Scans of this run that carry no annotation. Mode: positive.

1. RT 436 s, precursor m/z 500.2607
264.1257=2
281.1664=2
299.1661=3
323.1852=2
359.3559=2
366.2843=3
367.2144=6
397.7012=1
398.3368=9
399.2238=100
400.2510=1
437.1985=3
450.2905=3
455.3649=3
465.0590=2
468.3253=15
481.5789=2
482.3822=12
483.4146=15

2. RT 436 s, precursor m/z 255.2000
102.1348=2
113.0478=6
123.1587=1
131.0593=2
137.1133=2
154.0547=9
155.1119=1
163.1031=2
181.2176=1
195.1857=7
197.2474=2
209.2583=3
213.2348=1
237.2580=100
238.2417=5

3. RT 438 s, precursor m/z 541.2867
253.2438=1
267.2495=1
284.2867=2
295.2188=2
307.3094=1
324.3098=1
367.2467=1
369.2084=2
371.3008=1
400.3781=2
409.3082=3
422.4220=1
427.2819=1
439.3654=1
440.3749=4
443.3432=3
451.3368=1
453.4684=2
454.3607=1
460.3518=1
467.4439=1
477.4990=2
481.4029=6
483.3356=7
491.5278=1
496.2000=4
505.3152=1
509.3926=7
510.3577=1
513.2226=1
523.3983=27
524.3165=100
525.1675=3
530.0571=1
534.1064=1
535.8868=2

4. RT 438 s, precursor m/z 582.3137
366.4408=1
377.1125=1
423.1819=1
479.3992=1
480.6840=8
481.3191=100
522.0822=2
524.3337=5
550.2979=2
563.4589=1
564.4692=5
565.4301=18
570.5325=1
573.9619=1
575.1240=11
576.0806=1

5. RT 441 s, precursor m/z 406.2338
220.1183=14
221.0998=3
239.1220=2
240.0728=1
276.2039=4
277.1978=2
294.2261=1
295.1799=2
303.2673=2
304.2048=78
305.1880=10
322.2257=16
323.2080=58
332.2272=2
343.2147=2
360.2057=5
361.2180=6
374.2638=2
378.2988=30
388.2663=100
389.2617=3

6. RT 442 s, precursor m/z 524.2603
197.1265=3
244.1124=3
251.2108=9
252.1528=4
281.1756=22
293.2443=6
311.2655=4
319.1863=4
321.1763=2
323.2090=17
337.3573=5
351.2869=3
353.2797=30
377.2654=8
379.2746=5
383.3188=3
390.3556=2
391.3353=6
394.3448=8
395.3379=8
404.4408=3
405.4159=3
422.2357=10
423.2587=100
448.4817=5
462.3669=7
464.3557=5
474.3838=5
478.3607=17
488.2762=4
492.2988=56
496.3525=7
505.7325=6
506.3487=74
507.0206=6
516.0091=2

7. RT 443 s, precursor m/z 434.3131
91.0185=6
105.0701=42
106.0734=23
107.0766=8
108.9045=4
113.0595=6
115.0756=13
121.0648=18
122.0683=7
170.1900=5
190.1339=4
193.0760=6
205.7681=6
292.2017=25
342.9364=5
350.1710=10
376.2604=100
394.3678=5
434.3151=38

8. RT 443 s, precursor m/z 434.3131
108.9050=2
111.1308=2
123.1273=3
127.1364=2
179.1813=3
211.1250=3
268.2108=3
269.2708=3
281.2502=2
292.1956=5
311.1846=3
313.3743=2
321.2835=2
322.2588=5
332.2847=4
333.2413=7
334.2977=2
350.1808=9
353.3470=12
370.6798=4
371.3377=14
374.2650=7
376.3340=54
377.2917=3
378.2732=3
388.2966=12
389.2490=100
390.2615=4
392.3027=17
398.3468=5
399.3112=5
402.4171=8
415.3996=3
416.3191=42
417.4182=17
425.9088=5

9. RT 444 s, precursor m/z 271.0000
72.0664=7
169.1730=3
183.2078=4
215.1730=2
225.9936=100
235.1933=8
239.2437=2
243.2250=2
253.2069=12
254.2831=2

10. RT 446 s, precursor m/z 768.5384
200.1521=10
239.1415=13
279.2604=13
289.2433=11
365.3604=10
379.0117=11
393.3724=48
432.3883=13
439.4911=10
464.9462=11
467.4826=11
474.5270=15
492.4082=13
554.9539=17
572.5549=13
575.3334=10
593.3616=12
594.0583=20
610.0848=13
624.5032=34
628.0830=39
629.4351=10
648.4500=20
656.1846=12
663.2239=23
695.6984=11
697.4186=29
703.0083=21
704.4094=9
708.5831=23
733.4706=100
736.5599=29
738.3916=11
743.9772=15
750.5109=42
751.6586=59

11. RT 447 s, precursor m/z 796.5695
229.8495=3
251.1675=5
265.2452=10
273.8818=4
351.7031=4
365.3097=3
442.2379=3
483.4460=3
528.9192=3
573.9636=5
595.2194=5
598.4590=4
616.3184=8
655.7629=12
678.8077=4
694.4701=3
715.4325=9
716.3389=4
736.3861=3
737.1215=4
738.4181=7
751.5444=3
758.6736=4
759.6799=4
760.7886=7
761.6047=16
764.4165=9
766.3059=6
769.0062=7
778.5010=26
779.3459=100
779.9647=9
784.8127=4
785.7235=4
786.9319=5
787.8961=14

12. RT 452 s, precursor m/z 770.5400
184.2337=16
367.1353=15
379.3390=10
383.3183=10
394.0593=12
395.4362=23
398.2853=12
424.7838=8
429.3671=12
441.2839=9
498.5327=8
514.5941=7
530.4153=11
592.4238=9
625.7198=10
628.5967=22
631.6232=13
638.5594=9
672.0656=14
673.1012=15
698.6368=11
699.3975=12
710.2593=10
710.9532=8
711.7355=9
712.7518=12
718.0302=15
722.7849=13
733.3959=8
734.1838=18
735.6740=46
738.0049=32
743.8336=7
752.7006=89
753.5789=100
761.8176=11

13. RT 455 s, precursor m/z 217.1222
95.1298=7
119.1099=4
121.1361=2
129.0977=2
135.1261=6
147.1575=3
149.0806=5
154.1925=5
155.1199=18
157.1602=22
158.1096=21
159.9170=2
161.1085=16
173.1768=15
174.0457=1
176.0869=37
181.2036=3
182.0797=2
189.1657=29
194.0682=2
199.1428=100
200.1956=4

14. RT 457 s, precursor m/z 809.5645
178.1205=4
376.3820=15
397.3219=3
407.3623=6
416.1151=17
432.1644=12
433.3650=6
434.3351=100
473.2081=4
505.1395=5
511.1799=4
529.2596=8
556.0422=6
563.7583=4
565.5369=5
567.2047=4
576.2330=4
596.4776=6
606.7721=3
619.3307=5
624.6710=5
693.6373=4
720.2402=4
751.6683=8
759.6803=7
764.6763=8
765.6084=5
773.4596=5
774.5868=5
777.3749=7
778.1658=9
787.6134=5
791.6139=35
792.5110=24
794.0120=4
800.9418=16

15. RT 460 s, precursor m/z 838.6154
463.3874=2
489.3439=2
504.3593=3
558.3494=3
563.8483=4
576.6537=2
632.4445=2
635.6592=4
650.7482=4
651.7155=2
652.6985=4
653.7655=100
654.7671=3
661.6715=2
666.5839=2
696.8307=3
699.1770=2
705.9855=3
714.0629=2
723.5120=2
727.6426=3
740.6527=3
751.6365=2
753.6425=2
754.4990=2
778.3907=3
779.8363=2
780.6666=4
795.1816=2
796.8760=3
803.2893=6
806.5901=4
810.0421=3
820.6174=14
821.6277=18
829.7522=4

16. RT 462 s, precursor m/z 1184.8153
604.6080=7
621.4213=21
650.8849=37
693.0422=38
721.6082=23
806.2782=22
872.4167=42
900.7478=7
918.0100=20
1031.2584=28
1045.6073=70
1052.1821=24
1057.0776=20
1065.7609=31
1083.8912=17
1084.7528=11
1124.6746=15
1153.4547=33
1165.5941=48
1167.0107=100

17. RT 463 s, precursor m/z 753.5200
91.9342=6
133.0856=17
148.1274=6
148.8427=6
292.8831=6
376.2598=75
377.2632=100
378.2665=64
402.9934=7
435.7722=7
489.5917=6
549.4327=6
695.8288=6
698.6290=7

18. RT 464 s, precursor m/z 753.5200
376.3829=54
377.3746=100
378.3749=56
718.6820=1
735.4790=4
736.2332=3
744.8766=5

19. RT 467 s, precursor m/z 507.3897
114.1168=1
130.1738=1
132.0792=100
132.9367=2
274.0535=1
279.1359=1
306.2952=1
335.2805=1
337.3483=1
374.3311=1
376.2890=24
377.3975=2
387.2964=1
395.3525=1
402.4201=1
405.1073=3
406.3304=3
407.3124=1
413.4433=1
423.2349=2
424.5032=1
437.0992=1
444.3373=2
447.2758=4
449.2877=6
462.1491=4
464.3677=1
471.4022=1
472.3326=1
475.4099=14
476.4323=3
489.4255=16
490.3306=8
496.1364=2
498.5684=1
501.6922=1

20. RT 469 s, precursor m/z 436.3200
102.0911=3
106.1008=2
167.0440=4
178.8942=2
195.0399=11
229.1559=2
250.1183=5
251.1028=18
252.0867=10
252.1951=3
268.1292=11
269.1128=7
317.8431=2
320.1602=12
334.1765=9
339.2587=2
352.1867=100
353.1720=14
376.2570=8
377.2631=51
378.2661=5
382.8482=2
388.9403=2
418.2926=2

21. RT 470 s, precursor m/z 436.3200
123.0440=2
169.1380=2
195.1237=4
208.8703=2
210.1991=2
250.1830=3
251.1375=16
252.1721=6
269.1504=6
276.3065=2
302.3437=3
319.7405=2
320.3805=2
321.2916=3
325.2096=2
334.2588=51
335.1988=10
338.2358=3
351.2844=3
352.2542=53
353.2163=43
355.2240=2
364.2810=2
373.3307=4
376.3133=33
377.3406=100
378.2939=20
390.3510=3
392.3471=3
401.3247=2
404.2680=34
408.3443=9
418.3200=41
419.3442=14
427.7709=8
436.3239=77

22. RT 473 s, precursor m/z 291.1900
109.1364=3
121.1386=4
123.0335=4
137.1398=3
149.0776=15
152.9863=3
163.1156=12
165.0688=5
169.1765=6
179.1407=3
189.0609=5
191.1794=3
193.1468=3
195.1254=4
196.9506=3
203.1340=6
205.1843=4
207.1866=6
209.1616=75
215.2091=4
218.1836=11
219.2170=4
221.2510=4
227.2761=4
231.0797=13
233.1869=10
235.2377=9
245.1852=18
247.2683=4
248.3046=3
249.1566=8
255.1260=18
263.2575=11
273.2121=100
274.2186=43
275.2497=4

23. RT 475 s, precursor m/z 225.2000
83.1056=3
93.0806=1
109.0939=5
111.1355=1
113.0931=2
123.1040=4
125.1421=2
127.0882=1
133.1542=5
137.1207=3
139.1536=1
141.1620=3
143.1406=2
149.1756=4
151.1306=77
153.1431=1
155.1603=5
161.1134=4
165.1650=12
167.1568=16
169.1129=5
179.2249=9
183.2195=2
184.0099=1
189.2220=8
193.1460=5
207.1917=100
208.1866=5
209.0724=5

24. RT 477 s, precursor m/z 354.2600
103.1114=4
137.1409=2
140.1547=3
149.1768=1
152.1309=2
161.0420=3
163.1012=3
165.1261=5
179.1986=3
180.1796=6
187.1198=2
191.1990=2
196.1766=21
197.1896=3
199.2494=2
211.1960=4
217.2383=3
236.2754=4
245.2456=2
252.2530=2
253.1916=2
255.2892=3
256.1954=2
265.2358=3
283.2658=18
294.3031=2
295.3253=3
301.2705=92
309.3061=4
313.2752=2
318.3344=14
319.2952=100
322.3241=3
326.2313=1
336.3115=85
337.3240=12

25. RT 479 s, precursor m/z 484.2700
101.0599=11
109.0764=4
156.1021=75
182.0811=15
197.0551=2
199.1079=13
200.0919=11
227.1022=4
228.0867=59
239.1032=2
256.1170=2
265.1554=8
266.1135=2
267.0981=13
279.1711=3
280.1302=3
283.1656=100
293.1517=2
299.1241=3
300.1078=9
307.1648=5
308.1624=2
319.1287=2
323.1599=3
325.1761=7
336.1552=5
339.1921=2
340.1888=2
350.1717=9
351.1555=15
368.1815=6
382.1989=9
383.1815=29
392.2185=13
400.2054=2
452.2392=5

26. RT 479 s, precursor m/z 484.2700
156.1127=79
199.1047=5
228.1459=25
283.2542=100
299.0813=4
300.1545=5
307.2415=4
311.2678=4
323.2794=5
325.2604=10
350.3660=8
351.2286=37
355.2426=4
368.3565=5
376.3577=3
382.3367=26
383.2824=99
392.2549=24
400.2757=11
401.3825=5
409.3315=4
420.2556=6
421.3759=11
424.3416=10
425.4272=7
426.3969=9
434.3801=5
439.4076=8
448.4332=4
449.4741=9
452.3091=94
454.7197=13
455.3643=16
466.3111=40
467.4116=55
478.1920=12

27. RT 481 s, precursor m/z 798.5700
421.7091=13
422.4174=9
423.3203=17
493.3166=10
515.1909=9
518.4943=14
545.0254=10
610.5725=17
612.5348=17
613.8461=26
626.3647=9
642.6478=13
657.9010=13
692.9021=13
696.6296=9
699.9274=12
700.8274=18
711.9080=26
724.5592=13
726.1569=18
735.8180=12
736.8126=12
739.1262=10
740.8923=13
745.6986=18
748.4807=10
752.6587=23
762.6766=14
763.6825=39
764.7676=9
766.7876=23
768.1403=10
775.4658=9
780.5980=100
781.4664=66
789.8777=45

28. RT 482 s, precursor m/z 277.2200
111.0759=2
121.1588=3
123.1455=3
127.0641=4
132.1462=2
135.1771=6
137.0272=2
146.1341=6
147.1096=2
149.0652=19
153.1403=2
155.1859=2
161.1983=3
163.1924=5
165.2073=2
173.1322=2
175.1899=4
177.1136=7
181.1347=3
189.1187=5
193.1927=4
201.1447=3
203.1340=11
205.0148=2
207.1757=3
215.2544=4
217.1854=7
219.1624=6
221.1625=9
231.1838=9
233.1913=2
235.1951=5
241.2230=10
249.2126=9
259.1822=100
260.2092=5

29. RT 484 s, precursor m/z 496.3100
308.3709=9
311.2900=1
374.2838=1
376.4161=6
377.3476=2
394.2131=5
395.2689=1
406.2978=43
438.2758=100
440.3602=1
461.3262=1
464.2984=7
478.3977=10
479.3563=5
487.9846=2

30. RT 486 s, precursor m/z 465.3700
181.1850=2
184.0008=2
215.2603=3
227.2337=2
235.2713=3
238.1645=2
250.2872=8
279.1479=3
298.1884=2
363.1419=3
364.3032=6
375.3776=8
376.3182=59
377.3324=55
378.3585=100
380.2628=4
381.2787=11
389.4393=2
391.4579=5
392.2799=2
393.3897=4
402.3522=6
405.3657=9
407.3148=5
419.3722=5
420.3651=6
421.3952=5
429.2921=4
432.1624=2
433.3909=6
435.1660=2
447.2847=48
448.4272=12
453.6758=2
456.9159=17
459.3390=3

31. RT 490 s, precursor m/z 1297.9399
658.1833=14
759.4253=36
815.4839=26
860.9088=41
885.3931=37
1122.5398=46
1157.7491=76
1197.9598=57
1205.4874=70
1234.8960=90
1267.9136=11
1268.9711=100
1271.3049=40
1280.9722=57

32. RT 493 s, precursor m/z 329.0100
99.0315=1
169.1859=1
174.1525=2
174.9916=9
177.0144=4
185.1587=2
187.0642=2
199.0263=10
200.0499=8
201.0907=3
217.2056=2
245.1555=1
251.0035=46
252.9886=100
253.8831=1
255.0706=1
269.2440=5
271.2726=1
283.2660=2
287.2657=2
293.2131=3
294.2097=8
297.1863=7
310.2971=2
311.2739=24
312.2270=8

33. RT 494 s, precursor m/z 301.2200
173.1436=1
187.1090=2
189.1522=1
199.1452=2
203.1849=2
217.1668=5
218.2022=6
219.0856=1
228.1540=4
241.1954=4
255.2751=5
265.1966=5
273.2981=3
275.1938=100
275.9643=2
283.2016=25
284.2472=4
301.2223=13

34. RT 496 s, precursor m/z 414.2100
109.0262=6
154.1877=7
155.0663=6
156.1191=6
169.0985=8
183.1333=8
270.1905=9
293.2029=5
300.2984=7
301.2430=5
309.3215=11
311.2231=17
312.3696=6
313.2975=11
315.1700=8
316.3171=16
323.3434=6
327.1128=5
333.2386=12
340.2656=5
342.2793=12
351.3627=55
354.3807=11
355.2168=6
356.2812=7
368.3382=8
369.2676=46
370.3973=6
378.3260=9
379.4120=19
382.2607=16
383.3250=5
395.3817=24
396.2813=98
397.3600=100
406.0184=11

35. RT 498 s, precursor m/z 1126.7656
608.6134=18
680.5455=27
691.1992=24
769.4562=60
815.4841=38
845.9758=44
851.5768=10
870.4819=92
909.7306=31
919.4929=57
954.8121=30
1022.1320=95
1029.7645=49
1056.3838=41
1072.4814=100
1093.0675=33
1109.9030=80

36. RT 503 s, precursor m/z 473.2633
123.0830=14
157.1205=5
169.1728=16
170.1774=7
171.1922=7
185.1881=5
187.1806=14
230.0299=7
251.7259=8
273.8411=8
301.3033=5
333.0120=5
360.3115=5
361.3236=4
371.2868=12
372.2802=5
375.2697=15
376.2747=9
383.0580=5
396.6537=5
397.4297=14
410.3116=9
413.3056=11
415.3466=22
417.2059=13
425.4359=12
426.4639=5
427.4114=6
428.2705=11
437.3456=10
441.2402=28
454.7245=26
455.4080=100
456.2852=34
461.8991=16
467.2393=6

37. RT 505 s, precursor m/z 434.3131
95.0732=6
99.1148=2
115.1210=3
123.1289=3
125.1428=4
147.1155=5
155.1964=4
213.2075=4
215.2108=3
219.0302=3
251.1631=2
253.3110=3
315.3773=3
318.1088=3
320.3017=3
323.1144=7
325.1445=3
332.3154=15
333.3300=19
335.0248=9
337.3502=3
338.2708=3
349.4031=3
350.2432=13
353.2577=5
355.2682=4
371.3431=10
375.3105=7
376.3694=100
389.3132=8
390.2827=3
398.3275=5
402.3795=3
404.3030=3
416.3223=42
417.2972=22

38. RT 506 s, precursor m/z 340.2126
95.0845=8
98.1163=5
105.1074=6
111.1296=7
123.1194=61
124.0154=3
125.1452=3
135.1715=2
145.1645=3
151.1490=7
153.1785=4
178.0780=3
181.0709=3
197.1950=3
205.2274=9
218.1433=3
238.1436=3
240.3007=22
242.1933=11
256.2593=3
266.2707=2
276.3025=6
277.3369=3
280.3307=10
281.2593=3
282.3513=8
284.2484=2
295.2020=5
296.2999=2
305.2766=10
308.2877=12
312.3703=9
322.2796=100
323.2810=47

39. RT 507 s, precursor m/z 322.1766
123.1563=6
168.0987=4
194.0822=3
206.1700=3
220.1100=20
226.2412=3
232.2394=3
237.1693=4
238.1789=14
239.1833=5
244.2825=5
248.1340=16
250.3033=3
260.2788=5
262.3162=5
264.2207=5
266.3134=5
276.2467=13
277.2086=21
278.2335=21
286.3212=11
287.2730=6
290.1906=8
294.2812=6
304.2348=100
305.2132=24
313.7069=3

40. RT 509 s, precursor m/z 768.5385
249.1584=10
385.3779=32
394.0859=11
415.2856=15
447.3098=19
476.5523=17
487.2246=15
488.4004=32
489.2960=15
503.4458=14
572.4426=14
582.1838=11
586.3752=19
596.5387=26
607.5706=21
621.6162=14
637.3640=16
638.4643=12
642.4506=17
654.5170=13
658.0560=20
664.1456=27
666.4523=9
681.4982=14
689.3507=15
707.5912=9
708.6165=15
710.5481=14
724.8763=12
732.6245=9
733.3208=20
736.5016=28
750.3492=50
751.5950=100
759.6104=29
760.2788=25

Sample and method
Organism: Mus musculus; MERS coronavirus
Mass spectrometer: LTQ Orbitrap Velos
Treatment: icMERS-CoV MA1 infection, 5x10^4 pfu
Strain: C57BL/6J-hDPP4
Time: day 2
Dose: 5x10^4 pfu
Material: lung
Method: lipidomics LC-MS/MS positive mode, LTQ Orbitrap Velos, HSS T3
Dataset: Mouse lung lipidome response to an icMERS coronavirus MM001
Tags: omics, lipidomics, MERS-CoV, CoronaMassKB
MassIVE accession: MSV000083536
